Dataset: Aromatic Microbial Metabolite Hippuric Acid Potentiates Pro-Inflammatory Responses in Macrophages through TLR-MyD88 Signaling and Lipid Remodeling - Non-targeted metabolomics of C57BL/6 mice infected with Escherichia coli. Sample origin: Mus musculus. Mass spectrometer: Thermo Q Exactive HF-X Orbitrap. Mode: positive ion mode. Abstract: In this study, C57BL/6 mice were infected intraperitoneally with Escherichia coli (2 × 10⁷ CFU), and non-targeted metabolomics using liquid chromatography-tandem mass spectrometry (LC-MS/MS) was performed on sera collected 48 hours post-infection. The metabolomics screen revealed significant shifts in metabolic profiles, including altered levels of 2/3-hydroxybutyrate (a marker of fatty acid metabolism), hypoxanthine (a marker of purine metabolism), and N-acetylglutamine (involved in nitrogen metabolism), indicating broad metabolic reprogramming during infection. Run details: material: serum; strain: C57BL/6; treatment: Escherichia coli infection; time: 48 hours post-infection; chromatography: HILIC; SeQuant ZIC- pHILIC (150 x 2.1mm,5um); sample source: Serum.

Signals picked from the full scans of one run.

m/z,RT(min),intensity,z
241.0937,3.59,9.7e5,-
150.1130,3.59,6.5e5,-
332.3318,3.59,3.0e5,-
400.3794,3.61,2.9e5,-
228.1237,3.61,2.8e5,-
122.0816,3.63,2.4e6,-
176.0712,3.65,6.0e5,-
332.1862,3.65,3.0e5,-
262.2019,3.69,2.8e5,-
171.0769,3.71,1.8e6,1
151.0062,3.73,1.2e6,-
144.0660,3.74,3.0e6,-
377.1463,3.74,7.4e5,1
276.1964,3.74,5.1e5,-
312.1309,3.74,4.1e5,-
383.2184,3.74,3.4e5,-
85.0287,3.76,3.5e5,-
120.0659,3.80,5.2e5,-
118.0866,3.82,5.8e6,-
208.0644,3.82,3.1e5,-
156.0660,3.84,5.6e5,-
174.0767,3.84,4.3e5,-
137.0463,3.86,1.0e6,-
152.0381,3.86,4.8e5,-
233.1139,3.86,2.8e5,-
251.0781,3.88,9.9e5,1
245.0961,3.88,8.8e5,-
72.0447,3.88,3.2e5,-
171.1133,3.89,6.2e6,-
139.0507,3.89,1.7e6,1
257.1138,3.91,5.2e5,-
152.1286,3.93,2.6e6,-
199.1699,3.93,6.0e5,-
166.1079,3.93,3.7e5,-
160.1337,3.97,1.9e6,1
215.1397,3.97,7.5e5,-
114.0917,3.99,5.2e6,-
136.0623,4.04,4.1e6,1
258.1091,4.04,7.0e5,-
112.0510,4.06,1.3e6,-
